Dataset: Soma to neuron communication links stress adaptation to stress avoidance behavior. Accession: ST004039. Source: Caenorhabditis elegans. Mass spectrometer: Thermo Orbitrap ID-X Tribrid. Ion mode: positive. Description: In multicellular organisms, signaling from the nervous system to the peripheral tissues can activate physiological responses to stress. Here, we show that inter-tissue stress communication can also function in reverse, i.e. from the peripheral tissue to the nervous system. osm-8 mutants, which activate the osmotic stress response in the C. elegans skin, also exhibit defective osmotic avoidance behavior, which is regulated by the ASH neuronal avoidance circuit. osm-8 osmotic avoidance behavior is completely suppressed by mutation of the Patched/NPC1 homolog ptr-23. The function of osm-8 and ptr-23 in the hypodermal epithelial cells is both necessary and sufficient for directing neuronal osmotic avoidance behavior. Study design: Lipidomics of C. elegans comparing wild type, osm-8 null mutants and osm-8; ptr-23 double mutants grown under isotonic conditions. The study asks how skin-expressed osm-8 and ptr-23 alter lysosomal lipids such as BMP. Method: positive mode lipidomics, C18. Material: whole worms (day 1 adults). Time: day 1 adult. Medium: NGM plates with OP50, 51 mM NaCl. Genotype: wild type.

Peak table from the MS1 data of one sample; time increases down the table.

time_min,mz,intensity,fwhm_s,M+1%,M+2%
12.25,806.5685,5.2e5,9,41,-
12.25,436.3421,5.1e5,11,30,-
12.25,820.5847,3.9e5,11,-,-
12.25,406.2435,3.8e5,11,15,-
12.25,390.2486,3.1e5,12,-,-
12.25,350.2174,2.6e5,12,-,-
12.25,332.2067,2.2e5,55,-,-
12.25,413.2661,2.2e5,9,31,-
12.28,804.6226,5.8e5,8,50,-
12.28,466.4619,1.8e5,8,-,-
12.30,834.6006,1.9e6,9,53,-
12.30,770.5694,3.6e5,18,50,-
12.30,780.5540,2.6e5,11,63,-
12.30,738.5040,1.7e5,11,32,-
12.30,1462.0840,1.6e5,8,79,-
12.35,772.5479,1.4e6,14,36,-
12.35,1476.0998,9.4e5,9,93,44
12.35,783.5758,6.1e5,12,98,-
12.35,859.6888,3.8e5,17,57,21
12.35,1432.0384,1.8e5,8,77,-
12.35,874.7073,1.7e5,11,-,-
12.38,1169.3649,2.8e5,12,136,-
12.38,773.5278,2.6e5,15,-,-
12.40,730.5381,1.7e6,9,49,13
12.40,772.5386,1.5e6,11,32,-
12.40,773.5414,7.5e5,12,-,-
12.40,773.6242,5.8e5,11,-,-
12.40,772.6446,5.5e5,11,37,-
12.43,658.5985,8.2e5,8,32,14
12.43,613.5398,4.0e5,9,48,-
12.43,405.4453,3.4e5,8,36,-
12.43,656.5826,2.9e5,9,53,-
12.43,873.7062,2.9e5,12,-,-
12.43,465.4665,2.2e5,9,45,-
12.43,668.6178,1.8e5,12,66,-
12.45,635.5219,5.0e5,8,36,-
12.45,810.5421,2.6e5,15,51,27
12.45,1407.0995,2.4e5,9,127,51
12.45,671.5928,1.6e5,8,58,-
12.48,736.5278,2.0e6,8,47,13
12.48,796.5859,1.5e6,9,55,-
12.48,678.5072,3.5e5,8,40,-
12.48,889.7006,1.9e5,20,53,-
12.50,656.5249,2.0e6,11,40,11
12.50,762.5426,3.7e5,8,35,-
12.50,854.6382,2.3e5,11,32,-
12.53,808.5846,9.1e5,11,55,-
12.53,644.5460,4.3e5,9,43,-
12.53,682.5400,2.9e5,9,55,-
12.53,768.5890,2.5e5,9,52,-
12.53,396.4198,1.9e5,8,-,-
12.55,792.5534,1.3e6,11,57,-
12.58,868.6527,2.0e5,14,39,-
12.58,842.6370,1.8e5,11,65,-
12.61,734.5694,2.1e6,9,47,12
12.61,853.6429,1.9e5,11,-,-
12.61,1000.5635,1.8e5,15,89,47
12.63,788.5197,7.1e5,11,46,-
12.63,497.5292,5.7e5,8,35,-
12.63,731.6063,5.7e5,9,49,12
12.63,461.5081,3.9e5,9,40,-
12.63,711.5664,3.5e5,9,49,-
12.63,766.5743,2.4e5,8,-,-
12.63,720.5536,1.9e5,9,45,-
12.63,864.6584,1.6e5,9,52,-
12.66,618.5092,1.2e6,9,50,10
12.66,759.6345,9.3e5,8,41,12
12.66,776.6607,2.7e5,9,64,-
12.66,781.6158,2.5e5,9,65,-
12.66,629.5714,2.5e5,9,39,-
12.66,804.6921,2.3e5,9,58,-
12.68,818.6379,4.2e5,18,46,11
12.71,880.6534,1.5e6,11,61,19
12.73,844.5821,1.7e6,9,49,15
12.73,822.5489,2.1e5,9,46,-
12.76,704.5225,2.1e6,14,47,13
12.78,763.6320,3.3e5,11,49,-
12.78,304.1754,2.2e5,46,-,-
12.78,790.5353,1.9e5,11,58,-
12.81,894.6688,2.0e5,11,56,-
12.83,858.5977,2.3e5,9,48,-
12.86,816.6222,7.3e5,9,46,-
12.86,848.6158,5.1e5,11,53,19
12.86,803.6269,2.3e5,9,58,-
12.86,644.5250,2.2e5,14,51,-
12.86,464.2853,2.0e5,29,-,-
12.86,833.6027,1.8e5,8,-,-
12.89,832.5823,4.8e5,12,35,-
12.89,868.6533,4.7e5,9,55,16
12.89,724.5274,2.8e5,9,49,-
12.89,374.2537,1.9e5,29,-,-
12.89,388.2331,1.7e5,37,-,-
12.91,1460.0689,8.5e5,8,82,40
12.91,752.5199,5.5e5,11,42,-
12.91,1422.0532,4.2e5,8,85,40
12.91,408.2591,2.7e5,24,-,-
12.91,462.2697,1.8e5,35,-,-
12.94,646.5981,1.6e6,9,41,9
12.94,497.5292,1.5e6,9,39,6
12.94,651.5535,7.6e5,9,42,-
12.94,461.5081,6.5e5,9,34,-
12.94,629.5715,6.4e5,9,43,-
12.94,674.6295,5.6e5,9,49,-
12.94,770.6052,4.3e5,9,52,-
12.94,420.2591,3.3e5,34,21,-
12.94,350.2173,3.0e5,35,-,-
12.94,360.2381,2.1e5,37,-,-
12.94,306.1911,2.0e5,41,-,-
12.94,352.2330,2.0e5,24,-,-
12.94,288.1805,1.8e5,46,-,-
12.94,1359.1025,1.7e5,6,84,-
12.94,672.6139,1.6e5,11,37,-
12.96,436.3421,6.9e5,26,31,-
12.96,346.2224,4.4e5,37,19,-
12.96,406.2435,4.3e5,34,17,-
12.96,364.2330,4.3e5,34,13,-
12.96,404.2643,3.6e5,32,21,-
12.96,390.2486,3.3e5,34,27,-
12.96,448.2904,3.1e5,27,22,-
12.96,334.2224,2.9e5,26,-,-
12.96,392.2644,2.7e5,29,-,-
12.96,413.2661,2.6e5,24,28,-
12.96,288.2533,2.6e5,41,-,-
12.96,388.2694,2.3e5,23,-,-
12.96,348.2381,2.2e5,24,-,-
12.96,850.6434,1.9e5,8,51,-
12.96,814.5725,1.9e5,9,-,-
12.96,434.2747,1.9e5,27,-,-
12.96,322.1860,1.8e5,79,-,-
12.96,418.2799,1.8e5,34,-,-
12.96,462.3061,1.8e5,32,-,-
12.96,422.2748,1.8e5,29,-,-
12.96,478.3010,1.7e5,30,-,-
12.96,476.2852,1.7e5,35,-,-
12.96,492.2802,1.6e5,32,-,-
12.99,754.5380,1.7e6,9,46,12
12.99,738.5431,6.0e5,9,54,-
12.99,782.6049,4.7e5,8,45,-
12.99,762.5438,4.6e5,8,48,19
12.99,774.6815,2.7e5,8,48,-
12.99,374.2174,2.0e5,41,-,-
12.99,404.2279,1.7e5,43,-,-
13.04,734.5691,1.5e6,9,47,11
13.04,726.5049,2.0e5,8,57,-
13.06,538.5194,2.1e5,9,-,-
13.06,1408.0367,1.9e5,8,102,-
13.06,810.0907,1.9e5,6,-,-
13.06,885.7050,1.7e5,11,73,-
13.09,782.5664,1.0e6,11,56,-
13.09,818.6376,8.4e5,9,47,11
13.09,1464.0997,5.4e5,9,76,40
13.09,798.5609,3.8e5,8,43,-
13.09,803.5921,2.1e5,12,44,-
13.11,682.5402,9.2e5,12,50,-
13.11,1434.0530,4.0e5,8,103,39
13.14,1490.1153,1.4e6,9,94,45
13.14,786.6384,5.2e5,18,-,-
13.14,760.5390,2.2e5,14,-,-
13.16,786.5526,1.0e6,14,50,12
13.16,1460.0677,6.4e5,8,77,38
13.16,787.5558,6.1e5,12,11,-
13.16,786.5381,3.9e5,15,59,-
13.16,786.5104,1.8e5,14,-,-
13.16,785.0844,1.7e5,12,-,-
13.19,797.5902,3.9e5,15,80,-
13.19,605.5499,3.6e5,11,46,-
13.19,874.7078,2.2e5,12,31,-
13.21,787.6409,4.1e5,9,-,-
13.21,777.5648,3.0e5,11,74,-
13.21,887.7193,2.7e5,15,55,-
13.21,449.4715,1.9e5,9,-,-
13.21,467.4821,1.7e5,9,-,-
13.24,719.5411,5.4e5,9,-,-
13.24,903.7142,2.5e5,17,52,20
13.26,873.7055,3.3e5,18,-,-
13.26,824.5588,1.9e5,20,46,-
13.26,787.6651,1.7e5,11,-,-
13.26,712.5265,1.7e5,8,64,-
13.29,768.5529,3.6e5,12,58,-
13.29,644.5245,2.4e5,9,39,-
13.34,1472.0678,3.4e5,9,99,41
13.34,1462.0749,2.0e5,8,-,-
13.37,692.5222,1.5e6,9,42,9
13.37,820.6216,1.8e5,11,56,-
13.37,1478.1154,1.8e5,9,110,50
13.39,726.5430,1.0e6,9,50,12
13.39,752.5200,3.8e5,12,-,-
13.42,793.6424,1.5e6,11,46,12
13.44,688.5273,2.4e5,9,-,-
13.44,290.1962,1.6e5,37,-,-
13.47,836.6158,1.8e6,11,53,16
13.47,764.5587,1.3e6,9,46,15
13.47,748.5853,1.0e6,11,46,13
13.47,413.2662,4.8e5,23,25,-
13.47,376.2329,3.8e5,41,25,-
13.47,352.2330,2.3e5,26,-,-
13.49,436.3420,8.3e5,32,31,-
13.49,816.5874,5.1e5,9,51,-
13.49,852.6586,2.8e5,11,57,-
13.49,360.2381,2.6e5,40,-,-
13.49,788.5809,2.3e5,9,60,-
13.49,348.2380,2.1e5,27,-,-
13.49,802.5353,2.0e5,9,51,-
13.49,805.6063,1.9e5,11,46,-
13.49,360.2017,1.7e5,53,-,-
13.52,318.1911,5.7e5,58,18,-
13.52,364.2330,4.1e5,30,19,-
13.52,406.2435,4.0e5,37,24,-
13.52,832.5824,3.7e5,9,51,-
13.52,350.2173,3.5e5,29,-,-
13.52,632.5249,3.5e5,11,42,-
13.52,806.5669,3.4e5,9,46,-
13.52,408.2592,3.3e5,23,21,-
13.52,390.2486,3.3e5,35,24,-
13.52,448.2904,3.3e5,29,21,-
13.52,388.2694,2.2e5,34,29,-
13.52,374.2537,2.1e5,27,-,-
13.52,374.2173,2.0e5,49,-,-
13.52,300.1805,2.0e5,40,-,-
13.52,610.1842,1.8e5,9,57,-
13.52,446.3111,1.8e5,27,-,-
13.52,478.3890,1.8e5,29,-,-
13.52,388.2330,1.7e5,55,-,-
13.52,434.2384,1.7e5,50,-,-
13.52,446.2747,1.7e5,43,-,-
13.52,422.2748,1.7e5,24,-,-
13.52,476.2853,1.7e5,58,-,-
13.52,462.2696,1.6e5,49,-,-
13.54,784.5850,1.9e6,9,54,-
13.54,346.2224,4.5e5,35,21,-
13.54,420.2591,4.0e5,47,18,-
13.54,404.2642,3.6e5,38,20,-
13.54,334.2224,2.9e5,34,-,-
13.54,392.2644,2.7e5,27,-,-
13.54,464.2853,2.5e5,30,-,-
13.54,302.1961,2.5e5,55,-,-
13.54,842.6376,2.3e5,9,48,-
13.54,432.2955,2.3e5,29,-,-
13.54,434.2748,2.2e5,30,-,-
13.54,462.3060,2.1e5,32,-,-
13.54,316.2118,2.0e5,56,-,-
13.54,868.6533,2.0e5,11,52,-
13.54,418.2798,1.9e5,27,-,-
13.54,478.3009,1.7e5,26,-,-
13.54,460.2903,1.6e5,38,-,-
13.57,738.5433,6.6e5,9,49,-
13.57,436.2540,2.6e5,53,-,-
13.57,700.5275,2.5e5,9,39,-
13.57,306.1911,2.3e5,43,-,-
13.57,344.2067,1.7e5,56,-,-
13.60,746.5695,1.1e6,12,53,-
13.60,778.5354,2.3e5,9,48,-
13.62,870.5980,2.8e5,9,47,-
13.62,906.6696,2.1e5,9,50,-
13.62,288.1805,1.7e5,58,-,-
13.62,311.1854,1.6e5,29,-,-
13.65,794.5681,1.1e6,11,48,-
13.65,658.5404,9.5e5,8,40,7
13.65,830.6375,7.0e5,11,50,-
13.65,790.5354,3.4e5,9,50,-
13.65,818.6380,3.3e5,9,47,-
13.65,821.6031,2.9e5,9,-,-
13.65,817.6431,2.2e5,11,-,-
13.65,859.6891,2.2e5,8,53,-
13.65,570.5458,1.6e5,8,-,-
13.67,834.5980,1.2e6,9,53,-
13.67,870.6689,1.0e6,11,52,15
13.67,778.5956,5.5e5,9,47,17
13.67,873.7052,2.0e5,12,62,-
13.70,808.6200,6.1e5,9,62,17
13.70,672.5562,4.4e5,9,53,-
13.70,649.4804,3.7e5,9,51,-
13.70,432.2591,1.8e5,55,-,-
13.70,325.2009,1.7e5,56,-,-
13.70,568.5302,1.6e5,6,-,-
13.72,764.5587,7.5e5,9,46,-
13.72,550.6284,2.9e5,12,44,-
13.75,846.5976,1.9e6,9,54,-
13.75,776.5584,4.2e5,8,52,-
13.75,824.6569,2.5e5,8,-,-
13.75,911.7206,1.6e5,12,57,-
13.77,882.6690,2.1e6,9,50,16
13.77,728.5588,1.2e6,9,47,13
13.77,702.5424,3.4e5,9,39,-
13.77,620.5248,2.7e5,9,-,-
13.80,772.5250,6.7e5,11,53,17
13.80,690.5432,1.6e5,9,37,-
13.82,770.6053,7.7e5,11,52,13
13.82,692.5222,7.0e5,9,45,12
13.82,837.6467,2.2e5,8,44,-
13.82,851.6624,1.7e5,9,-,-
13.85,1468.0733,8.1e5,8,93,46
13.85,941.6795,1.7e5,8,67,-
13.87,1474.0835,2.7e5,8,80,45
13.90,1494.0879,5.6e5,6,95,40
13.92,806.6376,3.6e5,9,50,-
13.95,1488.0997,2.0e6,8,103,51
13.95,1492.1315,1.3e6,9,88,44
13.95,1436.0683,5.9e5,11,79,49
13.95,766.5354,5.5e5,14,42,-
13.95,740.5201,3.1e5,17,51,-
13.95,774.5624,2.1e5,12,46,-
13.95,763.5954,1.9e5,12,36,-
14.00,796.5823,1.5e6,12,41,-
14.00,794.6054,5.8e5,8,57,14
14.00,774.5534,4.2e5,9,23,-
14.00,836.6162,2.6e5,11,-,-
14.00,729.4246,2.3e5,15,66,-
14.00,775.5570,1.7e5,9,-,-
14.03,438.3788,1.7e5,123,-,-
14.08,483.4771,6.5e5,8,33,-
14.08,786.6374,4.5e5,8,-,-
14.08,405.4454,2.1e5,8,-,-
14.10,873.7052,2.3e5,9,46,-
14.13,786.5520,5.1e5,8,37,-
14.18,1437.0458,9.2e5,8,-,-
14.18,778.6509,7.9e5,8,-,-
14.18,608.5250,4.4e5,6,-,-
14.18,1475.0630,3.7e5,8,78,50
14.18,714.5435,3.4e5,9,47,-
14.18,786.5360,2.1e5,15,-,-
14.20,706.5362,2.0e6,6,46,-
14.20,734.5267,2.0e6,8,37,-
14.20,810.6005,1.5e6,8,41,-
14.20,663.4911,1.2e6,8,-,-
14.20,720.5112,1.2e6,8,-,-
14.20,740.5596,1.1e6,8,44,-
14.20,758.6053,1.0e6,9,64,-
14.20,722.5271,9.5e5,9,64,33
14.20,770.6054,7.8e5,9,49,-
14.20,680.4299,6.6e5,8,-,-
14.20,758.5675,4.8e5,8,-,-
14.20,773.5873,4.3e5,12,-,-
14.20,806.6054,3.8e5,9,78,-
14.20,826.6223,3.6e5,9,-,-
14.20,750.6028,3.5e5,6,-,-
14.20,1406.9992,3.4e5,6,103,-
14.20,663.3959,2.9e5,8,-,-
14.20,1487.0627,1.7e5,9,-,-
14.20,729.5608,1.7e5,12,-,-
14.23,1368.9411,1.8e6,8,69,-
14.23,1347.8813,1.4e6,9,102,54
14.23,1326.9041,1.3e6,6,36,-
14.23,1432.0030,1.0e6,6,-,-
14.23,1325.8991,9.4e5,8,-,-
14.23,793.5645,5.5e5,8,46,-
14.23,607.3886,4.7e5,9,-,-
14.23,778.5901,4.1e5,6,-,-
14.23,339.2892,3.4e5,9,-,-
14.23,1380.9850,2.0e5,9,83,-
14.23,1456.0098,1.8e5,8,-,-
14.23,1070.7574,1.7e5,11,94,-
14.23,1496.1003,1.6e5,6,-,-
14.25,794.5857,1.7e6,11,54,-
14.25,684.5560,1.1e6,8,49,-
14.25,1463.0611,9.6e5,8,69,53
14.25,1438.0795,7.9e5,8,94,45
14.25,663.4239,7.7e5,6,43,-
14.25,862.6312,5.7e5,9,52,-
14.25,680.4486,5.7e5,9,-,-
14.25,808.6208,5.4e5,8,31,-
14.25,730.5379,2.7e5,12,-,-
14.25,806.5685,2.4e5,11,-,-
14.25,1364.8591,2.0e5,9,-,-
14.25,694.4944,2.0e5,9,-,-
14.28,774.5402,3.7e5,8,-,-
14.28,741.5777,3.0e5,11,-,-
14.31,797.6138,7.0e5,9,34,-
14.31,656.5823,4.4e5,8,-,-
14.31,1493.1651,2.6e5,6,104,41
14.31,1470.0906,2.0e5,14,101,-
14.31,255.1590,1.8e5,100,-,-
14.33,1321.0444,1.2e6,6,90,50
14.33,748.5846,1.1e6,11,46,-
14.33,497.5291,8.2e5,8,38,-
14.33,1304.0171,5.4e5,8,96,56
14.33,644.6186,5.1e5,8,52,-
14.33,1325.9992,4.8e5,6,91,-
14.33,461.5080,4.3e5,9,31,-
14.33,627.5922,3.5e5,8,-,-
14.33,1439.1849,2.0e5,6,-,-
14.33,740.5202,2.0e5,9,-,-
14.33,1394.1262,1.6e5,6,-,-
14.33,285.1696,1.6e5,249,-,-
14.36,771.6363,4.5e5,9,33,-
14.36,832.6538,4.0e5,17,47,-
14.36,1492.1314,1.8e5,8,-,-
14.36,672.6137,1.6e5,8,-,-
14.38,433.4766,1.8e6,8,34,-
14.38,1282.1357,1.6e6,6,92,41
14.38,1304.1175,1.4e6,6,82,35
14.38,1441.1803,1.4e6,8,96,41
14.38,1415.1643,1.3e6,8,77,34
14.38,742.6918,1.2e6,8,56,11
14.38,760.5848,1.1e6,9,49,-
14.38,632.5249,1.1e6,9,53,8
14.38,714.6604,7.6e5,8,36,-
14.38,1327.1937,6.0e5,8,94,35
14.38,700.6449,5.1e5,8,59,30
14.38,1359.1020,4.3e5,8,92,-
